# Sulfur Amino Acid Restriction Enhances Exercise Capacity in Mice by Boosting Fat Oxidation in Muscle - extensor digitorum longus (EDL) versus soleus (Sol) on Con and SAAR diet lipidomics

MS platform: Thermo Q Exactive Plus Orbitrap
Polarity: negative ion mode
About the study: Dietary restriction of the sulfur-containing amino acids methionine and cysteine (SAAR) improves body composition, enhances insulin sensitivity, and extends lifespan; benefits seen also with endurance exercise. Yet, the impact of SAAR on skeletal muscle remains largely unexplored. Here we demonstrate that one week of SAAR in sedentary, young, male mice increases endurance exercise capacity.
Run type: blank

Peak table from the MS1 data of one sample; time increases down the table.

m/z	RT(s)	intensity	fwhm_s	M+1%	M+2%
467.447	668	3.2e4	11	-	-
587.266	668	2.1e4	56	-	-
651.300	668	1.9e4	10	-	-
600.485	668	1.6e4	7	-	-
579.500	668	1.6e4	30	-	-
537.489	669	3.6e4	16	-	-
242.221	669	2.3e4	70	-	-
257.952	669	1.9e4	49	-	-
297.135	669	1.7e4	29	-	-
200.950	669	1.6e4	27	-	-
981.861	671	5.6e4	11	70	-
404.105	671	2.6e4	123	-	-
761.914	671	2.1e4	7	-	-
453.395	671	2.1e4	34	-	-
313.175	671	1.6e4	10	-	-
241.072	671	1.4e4	11	-	-
966.763	671	1.4e4	7	-	-
445.256	672	4.9e4	10	-	-
527.257	672	3.5e4	10	-	-
502.102	672	3.3e4	11	-	-
563.505	672	2.9e4	6	-	-
504.098	672	2.6e4	6	-	-
341.206	672	1.9e4	17	-	-
271.155	672	1.8e4	14	-	-
277.217	672	1.7e4	17	-	-
343.140	672	1.6e4	23	-	-
812.590	672	1.5e4	22	-	-
527.396	673	4.7e4	11	-	-
319.771	673	2.6e4	53	-	-
321.768	673	1.8e4	24	-	-
580.395	673	1.7e4	9	-	-
299.223	673	1.3e4	13	-	-
341.830	675	2.4e4	64	-	-
255.953	675	2.2e4	67	-	-
201.905	675	2.0e4	63	-	-
501.205	675	1.9e4	42	-	-
371.171	675	1.9e4	19	-	-
264.853	675	1.8e4	57	-	-
213.883	675	1.6e4	23	-	-
331.176	675	1.5e4	16	-	-
